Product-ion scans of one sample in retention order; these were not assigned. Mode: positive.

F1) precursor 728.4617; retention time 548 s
large [15-100%]: [728.4609]
small [0-15%]: [117.0834 / 175.1260 / 621.3928 / 505.3082 / 186.1131 / 447.2662 / 331.1928 / 157.1154 / 133.0822 / 389.2339 / 115.0676 / 680.7339 / 506.3097 / 89.0553 / 454.2587 / 637.3922 / 726.3471 / 673.0820 / 668.0971 / 614.8643 / 672.7611]

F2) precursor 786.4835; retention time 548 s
large [15-100%]: [786.4813]
small [0-15%]: [757.4825 / 117.0850 / 389.2274 / 758.4880 / 447.2680 / 757.9908 / 157.1156 / 505.3077 / 313.1818 / 505.2674 / 175.1259 / 742.1118 / 535.3276 / 99.0753 / 743.1157 / 742.4424 / 389.2006 / 186.0954 / 429.2621 / 750.4665 / 419.2397]

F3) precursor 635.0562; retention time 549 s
large [15-100%]: [635.0543]
small [0-15%]: [632.3722 / 632.1235 / 447.2647 / 625.3429 / 505.3102 / 389.2258 / 226.9393 / 371.2249 / 378.2022 / 133.0774 / 567.3015 / 117.0871 / 380.2205 / 351.7089 / 451.2278 / 418.2332 / 563.3540 / 607.3347 / 377.1979 / 409.7584 / 448.2722]

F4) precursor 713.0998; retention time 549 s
large [15-100%]: [713.0997]
small [0-15%]: [711.3958 / 447.2610 / 133.0787 / 563.3380 / 534.3104 / 186.1180 / 389.2276 / 468.2700 / 177.1010 / 679.4255 / 157.1188 / 404.2077 / 175.1222 / 469.2674 / 454.2546 / 683.3779 / 374.7039 / 658.7194 / 477.2791 / 462.2623 / 505.3180]

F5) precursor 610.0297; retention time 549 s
large [15-100%]: [610.0288 / 389.2362 / 133.0815 / 561.3289]
small [0-15%]: [447.2795 / 563.3584 / 233.1620 / 565.2978 / 438.2652 / 446.2625 / 351.2116 / 175.1272 / 103.0682 / 275.1436 / 591.3690 / 570.3246 / 590.6956 / 166.0975 / 512.8088 / 505.3047 / 305.1447 / 553.0579]

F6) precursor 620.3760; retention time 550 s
large [15-100%]: [620.3733]
small [0-15%]: [539.9766 / 447.2657 / 477.9617 / 455.9588 / 403.2097 / 371.2157 / 505.2999 / 393.9458 / 117.0875 / 175.1217 / 177.1028 / 557.9861 / 364.2123 / 425.2330 / 440.2445 / 407.2046 / 421.2162 / 603.3585 / 115.0681 / 173.0855 / 438.2605]

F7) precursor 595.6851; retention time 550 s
large [15-100%]: [595.6820 / 117.0834]
small [0-15%]: [505.2992 / 99.0763 / 133.0789 / 371.2205 / 103.0336 / 447.2650 / 446.2444 / 375.2177 / 389.2320 / 477.2701 / 197.1056 / 419.2397 / 562.3091 / 319.1443 / 321.2237 / 534.3230 / 175.1281 / 432.2332 / 347.1467 / 429.2557]

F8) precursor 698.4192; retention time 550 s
large [15-100%]: [698.4192]
small [0-15%]: [639.3864 / 695.7281 / 537.3029 / 505.2912 / 101.0536 / 541.8158 / 695.3935 / 417.7449 / 117.0833 / 188.0913 / 352.1995 / 421.2267 / 446.2577 / 481.2710 / 639.0669 / 440.2482 / 99.0730 / 683.3676 / 696.0642 / 271.1381 / 365.1044]

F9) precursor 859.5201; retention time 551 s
large [15-100%]: [859.5189]
small [0-15%]: [117.0840 / 186.1135 / 825.4627 / 233.1580 / 447.2689 / 172.0811 / 505.3030 / 830.5515 / 709.3888 / 157.1152 / 389.2295 / 805.4764 / 856.9006 / 175.1240 / 805.8093 / 815.5118 / 390.2278 / 477.2387 / 331.1886 / 147.0919 / 244.1496]

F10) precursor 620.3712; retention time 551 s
large [15-100%]: [620.3691]
small [0-15%]: [539.9704 / 115.0669 / 177.0979 / 505.3035 / 447.2631 / 117.0829 / 313.1754 / 389.2249 / 512.2911 / 618.3614 / 477.9592 / 541.8032 / 186.1111 / 519.2894 / 563.3403 / 363.1786 / 101.0883 / 87.0387 / 393.9440 / 133.0784 / 324.1675]

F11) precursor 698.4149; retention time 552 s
large [15-100%]: [698.4135]
small [0-15%]: [695.4016 / 389.2080 / 695.7333 / 117.0864 / 490.2845 / 89.0534 / 463.2562 / 115.0685 / 696.4445 / 437.2102 / 535.3091 / 696.0568 / 375.1690 / 433.2166 / 638.7217 / 593.3516 / 187.1061 / 477.2685 / 585.3570 / 681.3930 / 696.3958]

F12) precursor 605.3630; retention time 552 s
large [15-100%]: [605.3602]
small [0-15%]: [389.2336 / 144.0654 / 108.0788 / 403.2244 / 371.2178 / 305.1345 / 602.6694 / 175.1211 / 490.7812 / 363.1742 / 537.2883 / 551.3022 / 447.2601 / 493.2591 / 421.2234 / 133.0775 / 595.3293 / 375.2079 / 563.3305 / 345.1793 / 432.2399]

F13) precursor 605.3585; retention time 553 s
large [15-100%]: [605.3571]
small [0-15%]: [447.2653 / 117.0836 / 435.2241 / 596.3340 / 389.2243 / 432.2393 / 577.3290 / 377.1932 / 421.2023 / 519.8022 / 261.1136 / 375.2045 / 345.1797 / 316.6615 / 551.3011 / 505.2961 / 89.0525 / 448.2731 / 537.2969 / 316.1629 / 374.1995]

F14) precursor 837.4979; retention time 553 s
large [15-100%]: [837.4974]
small [0-15%]: [389.2249 / 791.4708 / 679.4121 / 563.3385 / 175.1197 / 447.2612 / 801.4872 / 331.1862 / 505.2969 / 433.2093 / 790.7892 / 792.1423 / 376.1715 / 234.1561 / 835.1557 / 834.8079 / 583.3496 / 317.1274 / 724.4001 / 433.2435 / 487.2892]

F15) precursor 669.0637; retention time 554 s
large [15-100%]: [669.0617]
small [0-15%]: [313.1767 / 667.3586 / 666.3743 / 666.7136 / 649.3784 / 363.1751 / 117.0814 / 666.0330 / 133.0777 / 89.0534 / 667.0372 / 563.3179 / 469.2616 / 144.0645 / 493.2614 / 537.2916 / 360.1642 / 449.2403 / 157.1027 / 407.1581 / 305.1354]

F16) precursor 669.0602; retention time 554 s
large [15-100%]: [669.0569]
small [0-15%]: [666.0399 / 666.3679 / 133.0762 / 653.3567 / 117.0826 / 667.3589 / 319.1527 / 611.3048 / 639.3636 / 666.4152 / 419.2232 / 425.2403 / 391.1935 / 593.3441 / 477.2407 / 476.2447 / 667.0598 / 363.1696 / 331.1810 / 454.2470 / 157.1104]

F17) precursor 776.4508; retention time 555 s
large [15-100%]: [776.4526]
small [0-15%]: [505.2979 / 99.0720 / 389.2268 / 433.2488 / 133.0726 / 722.4207 / 117.0814 / 144.0636 / 157.0912 / 360.1776 / 89.0531 / 447.2614 / 412.2072 / 774.4413 / 375.2047 / 727.7454 / 446.7364 / 696.3900 / 722.0935 / 716.7384 / 774.4203]

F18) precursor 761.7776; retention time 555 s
large [15-100%]: [761.7763 / 757.9658 / 758.4642 / 758.9671]
small [0-15%]: [759.4673 / 757.4655 / 117.0840 / 133.0753 / 759.9669 / 99.0739 / 715.0716 / 177.1009 / 728.4301 / 283.1526 / 637.3719 / 378.1987 / 742.4189 / 188.0887 / 344.6686 / 707.7447 / 447.2325 / 353.1772]

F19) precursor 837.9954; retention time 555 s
large [15-100%]: [837.9957]
small [0-15%]: [801.4791 / 347.1827 / 389.2197 / 466.2709 / 447.2553 / 757.4633 / 409.2283 / 175.1173 / 836.4821 / 117.0847 / 438.2500 / 433.2538 / 186.1132 / 791.7832 / 593.3475 / 791.1230 / 612.3501 / 808.9936 / 835.1341 / 802.9778 / 737.4516]

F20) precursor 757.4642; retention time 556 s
large [15-100%]: [757.4635]
small [0-15%]: [447.2599 / 563.3319 / 117.0807 / 389.2209 / 621.3699 / 157.1116 / 448.2615 / 679.4120 / 505.2981 / 371.2127 / 390.2210 / 737.4434 / 331.1854 / 699.0775 / 144.0644 / 404.2087 / 564.3376 / 349.1614 / 622.3831 / 755.4081 / 313.1802]

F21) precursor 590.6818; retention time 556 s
large [15-100%]: [590.6798]
small [0-15%]: [389.2230 / 439.2411 / 588.3301 / 108.0768 / 588.5895 / 319.1447 / 588.0851 / 371.2144 / 322.1776 / 468.2559 / 377.1837 / 505.3013 / 447.2599 / 453.2411 / 315.1620 / 117.0817 / 331.1875 / 563.3503 / 551.3123 / 343.1903 / 440.2833]

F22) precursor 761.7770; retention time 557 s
large [15-100%]: [757.9643 / 758.4658 / 761.7772 / 758.9687 / 759.4662]
small [0-15%]: [757.4676 / 759.9742 / 728.9496 / 758.0934 / 133.0758 / 729.4587 / 728.4465 / 759.8049 / 741.4074 / 727.4040 / 173.0827 / 349.1638 / 346.1761 / 217.1050 / 397.2030 / 382.7122 / 493.2601]

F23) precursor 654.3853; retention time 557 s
large [15-100%]: [654.3844]
small [0-15%]: [651.6936 / 447.2597 / 652.0313 / 133.0763 / 115.0657 / 393.1783 / 391.1954 / 419.2351 / 439.2492 / 446.2599 / 389.2216 / 505.2922 / 175.1222 / 652.3558 / 570.8060 / 377.1913 / 579.3340 / 191.1202 / 637.3613 / 577.3232 / 177.1017]

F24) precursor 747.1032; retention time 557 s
large [15-100%]: [747.1020 / 447.2574 / 563.3308 / 389.2216]
small [0-15%]: [505.2963 / 117.0829 / 621.3724 / 679.4099 / 233.1565 / 175.1210 / 622.3734 / 737.4468 / 331.1827 / 115.0662 / 313.1762 / 186.1109 / 506.2986 / 157.1097 / 197.0992 / 476.2608 / 564.3364 / 738.4529]

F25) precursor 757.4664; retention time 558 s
large [15-100%]: [757.4675]
small [0-15%]: [389.2240 / 505.3000 / 447.2620 / 186.1121 / 448.2629 / 175.1199 / 622.3695 / 732.4332 / 732.7672 / 563.3374 / 621.3762 / 732.0997 / 737.4489 / 331.1837 / 115.0682 / 117.0815 / 233.1565 / 679.4213 / 177.0995 / 99.0730 / 371.2189]

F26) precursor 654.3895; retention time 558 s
large [15-100%]: [654.3864]
small [0-15%]: [476.2617 / 389.2263 / 433.2443 / 447.2601 / 563.3354 / 651.3633 / 635.3752 / 117.0844 / 652.0177 / 108.0788 / 509.2621 / 651.6984 / 393.1821 / 549.3105 / 635.6143 / 349.1561 / 402.2278 / 403.2253 / 468.2653 / 410.2267 / 185.8755]

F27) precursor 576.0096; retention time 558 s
large [15-100%]: [576.0073]
small [0-15%]: [447.2698 / 117.0826 / 409.2430 / 99.0718 / 503.2880 / 184.8785 / 389.2256 / 463.2546 / 371.2101 / 359.1954 / 375.1775 / 449.2426 / 347.1802 / 427.2235 / 563.3442 / 546.3307 / 175.1191 / 562.8936 / 551.9348 / 276.1299 / 491.2510]

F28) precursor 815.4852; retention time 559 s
large [15-100%]: [815.4855]
small [0-15%]: [117.0825 / 786.4937 / 233.1585 / 762.1055 / 447.2672 / 157.0928 / 505.3001 / 563.3416 / 737.4495 / 747.1042 / 786.9871 / 144.0657 / 157.1142 / 769.4329 / 535.3119 / 695.3969 / 419.2238 / 563.2977 / 791.4295 / 795.4293 / 680.4129]

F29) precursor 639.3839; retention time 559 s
large [15-100%]: [639.3828]
small [0-15%]: [117.0830 / 175.1219 / 447.2652 / 448.2674 / 637.1497 / 637.3608 / 505.3000 / 389.2278 / 133.0813 / 344.1707 / 523.2781 / 465.2402 / 108.0788 / 446.2533 / 381.2135 / 636.6963 / 541.3124 / 403.2171 / 449.2395 / 621.3773 / 115.0691]

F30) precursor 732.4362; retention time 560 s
large [15-100%]: [732.4371]
small [0-15%]: [117.0849 / 497.2862 / 699.4097 / 712.7640 / 405.2243 / 157.1093 / 637.3770 / 432.2414 / 542.3050 / 678.3909 / 469.7623 / 393.1870 / 730.4127 / 595.3253 / 684.0742 / 363.1846 / 389.2136 / 673.0768 / 115.0684 / 672.7502 / 681.3989]

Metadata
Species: Mus musculus
Acquired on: maXis
Run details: method: C18 reverse phase, positive ESI LC-MS/MS; time: d2 before treamtent; treatment: 3SL in drinking water; treatment stage: Pre-treatment; material: feces
Repository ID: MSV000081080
